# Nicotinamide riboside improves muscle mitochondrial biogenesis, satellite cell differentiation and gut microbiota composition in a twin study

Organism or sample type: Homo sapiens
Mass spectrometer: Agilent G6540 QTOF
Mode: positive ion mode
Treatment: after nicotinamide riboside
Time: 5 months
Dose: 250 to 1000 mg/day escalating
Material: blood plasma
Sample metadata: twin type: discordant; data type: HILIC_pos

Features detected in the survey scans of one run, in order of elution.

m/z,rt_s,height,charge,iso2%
193.142,716,7.0e2,-,-
181.169,716,6.4e2,-,-
333.303,716,5.8e2,-,-
114.056,716,9.9e2,-,-
213.143,716,7.4e2,-,-
167.154,716,6.2e2,-,-
364.306,716,6.1e2,-,-
311.185,716,4.8e2,-,-
298.047,716,3.9e2,-,-
322.285,717,9.9e2,-,-
280.238,717,5.2e2,-,-
172.097,717,4.4e2,-,-
251.153,717,6.5e2,-,-
325.202,717,6.4e2,-,-
601.471,717,5.9e2,-,-
166.123,717,5.2e2,-,-
440.372,717,5.0e2,-,-
672.534,717,4.7e2,-,-
498.399,717,4.4e2,-,-
199.182,718,8.1e2,-,-
352.323,718,6.6e2,-,-
542.432,718,4.5e2,-,-
228.158,718,4.3e2,-,-
64.927,718,4.1e2,-,-
72.044,719,8.3e2,-,-
309.299,719,8.1e2,-,-
224.128,719,6.5e2,-,-
585.477,719,5.4e2,-,-
421.351,719,4.1e2,-,-
225.159,719,4.1e2,-,-
484.395,719,5.1e2,-,-
209.200,719,3.8e2,-,-
266.224,720,9.8e2,-,-
262.253,720,8.4e2,-,-
155.117,720,6.1e2,-,-
144.138,721,5.9e2,-,-
528.424,721,5.1e2,-,-
153.101,721,5.0e2,-,-
410.347,721,5.7e2,-,-
306.280,721,5.6e2,-,-
235.132,721,5.5e2,-,-
147.055,721,5.4e2,-,-
172.133,721,5.4e2,-,-
364.143,721,4.5e2,-,-
110.060,721,4.4e2,-,-
466.374,722,5.2e2,-,-
173.131,722,4.3e2,-,-
167.118,722,4.3e2,-,-
170.126,722,4.3e2,-,-
227.174,722,2.0e3,-,-
300.199,722,5.4e2,-,-
256.228,722,4.5e2,-,-
426.368,722,4.3e2,-,-
340.282,722,4.0e2,-,-
149.023,722,3.9e2,-,-
171.101,723,5.3e2,-,-
283.173,723,4.9e2,-,-
127.085,723,4.7e2,-,-
227.214,723,4.6e2,-,-
156.138,723,3.9e2,-,-
170.153,723,3.8e2,-,-
343.295,724,4.8e2,-,-
369.348,724,4.3e2,-,-
172.955,724,3.9e2,-,-
437.377,724,3.9e2,-,-
629.501,724,3.8e2,-,-
211.168,724,4.4e2,-,-
382.340,724,4.4e2,-,-
440.381,725,6.7e2,-,-
484.409,725,5.3e2,-,-
107.070,725,4.9e2,-,-
193.143,725,8.2e2,-,-
185.165,725,5.1e2,-,-
135.055,725,3.9e2,-,-
290.284,726,7.4e2,-,-
184.142,726,4.9e2,-,-
746.560,726,4.8e2,-,-
100.112,726,4.1e2,-,-
199.131,727,1.2e3,-,-
337.327,727,7.8e2,-,-
334.306,727,7.7e2,-,-
200.165,727,5.8e2,-,-
138.101,727,5.3e2,-,-
297.243,727,4.5e2,-,-
520.336,727,4.1e2,-,-
462.320,728,7.2e2,1,-
74.096,728,4.9e2,-,-
732.546,728,4.1e2,-,-
90.935,728,8.3e2,-,-
251.155,728,7.1e2,-,-
396.330,728,4.3e2,-,-
396.356,729,5.0e2,-,-
645.491,729,4.5e2,-,-
453.346,729,4.0e2,-,-
213.142,730,9.5e2,-,-
133.077,730,7.9e2,-,-
496.341,730,6.2e2,-,-
242.152,730,4.7e2,-,-
344.226,730,5.5e2,-,-
142.123,730,4.8e2,-,-
586.456,730,4.6e2,-,-
225.155,730,4.6e2,-,-
211.142,730,4.4e2,-,-
223.987,730,4.4e2,-,-
226.180,731,1.9e3,-,-
199.180,731,5.9e2,-,-
145.076,731,5.7e2,-,-
352.319,731,5.6e2,-,-
394.161,731,4.2e2,-,-
161.071,732,4.5e2,-,-
170.154,732,4.4e2,-,-
484.411,732,4.4e2,-,-
572.445,732,3.8e2,-,-
243.207,732,9.8e2,-,-
164.143,732,6.5e2,-,-
279.159,732,6.4e2,-,-
167.154,732,5.5e2,-,-
542.431,732,4.4e2,-,-
150.076,732,4.3e2,-,-
268.229,732,4.1e2,-,-
167.121,732,3.9e2,-,-
163.126,732,3.8e2,-,-
178.122,732,3.8e2,-,-
300.202,733,6.7e2,-,-
64.016,733,6.4e2,-,-
312.159,733,5.7e2,-,-
89.060,733,5.0e2,-,-
151.129,733,4.4e2,-,-
251.185,733,7.8e2,-,-
209.163,733,6.5e2,-,-
116.070,733,3.8e2,-,-
277.201,734,6.7e2,-,-
212.119,734,5.0e2,-,-
267.170,734,4.0e2,-,-
453.351,734,4.0e2,-,-
240.194,735,5.6e2,-,-
126.110,735,5.5e2,-,-
708.503,735,4.5e2,-,-
500.383,735,3.9e2,-,-
226.125,735,4.5e2,-,-
673.527,735,4.2e2,-,-
152.100,736,6.4e2,-,-
325.201,736,6.2e2,-,-
520.332,736,3.9e2,-,-
454.376,736,6.9e2,-,-
396.359,736,5.2e2,-,-
484.400,736,4.2e2,-,-
167.116,736,4.1e2,-,-
629.504,736,3.9e2,-,-
394.314,737,4.9e2,-,-
352.315,737,4.4e2,-,-
201.101,737,4.1e2,-,-
466.371,737,4.1e2,-,-
601.471,738,6.6e2,-,-
235.132,738,6.4e2,-,-
452.356,738,5.1e2,-,-
59.060,738,4.6e2,-,-
708.513,738,4.0e2,-,-
242.221,739,8.5e2,-,-
172.169,739,4.7e2,-,-
288.253,739,4.3e2,-,-
185.127,739,4.3e2,-,-
128.107,739,8.4e2,-,-
147.058,739,5.8e2,-,-
182.985,739,5.2e2,-,-
209.133,739,4.0e2,-,-
337.324,740,7.7e2,-,-
440.380,740,6.8e2,-,-
156.110,740,4.3e2,-,-
225.195,740,4.0e2,-,-
277.198,741,8.4e2,-,-
183.149,741,6.7e2,-,-
144.138,741,4.9e2,-,-
110.060,741,4.4e2,-,-
208.133,741,4.0e2,-,-
193.141,741,6.4e2,-,-
216.158,741,5.4e2,-,-
133.104,741,3.9e2,-,-
268.227,741,3.8e2,-,-
133.083,742,5.4e2,-,-
300.205,742,4.3e2,-,-
138.100,743,7.7e2,-,-
112.039,743,4.4e2,-,-
364.306,743,6.4e2,-,-
225.158,743,5.4e2,-,-
349.291,743,4.7e2,-,-
193.155,743,4.5e2,-,-
410.347,743,4.4e2,-,-
305.266,743,4.4e2,-,-
337.143,743,4.3e2,-,-
356.078,743,4.3e2,-,-
311.184,743,4.2e2,-,-
226.178,744,1.8e3,-,-
195.148,744,1.3e3,-,-
354.338,744,5.9e2,-,-
369.346,744,4.4e2,-,-
498.397,745,6.0e2,-,-
484.398,746,4.7e2,-,-
161.071,746,4.1e2,-,-
227.175,746,1.5e3,-,-
243.135,746,9.5e2,-,-
212.173,746,5.2e2,-,-
354.334,746,4.2e2,-,-
689.517,747,4.0e2,-,-
211.144,747,5.0e2,-,-
210.164,747,4.6e2,-,-
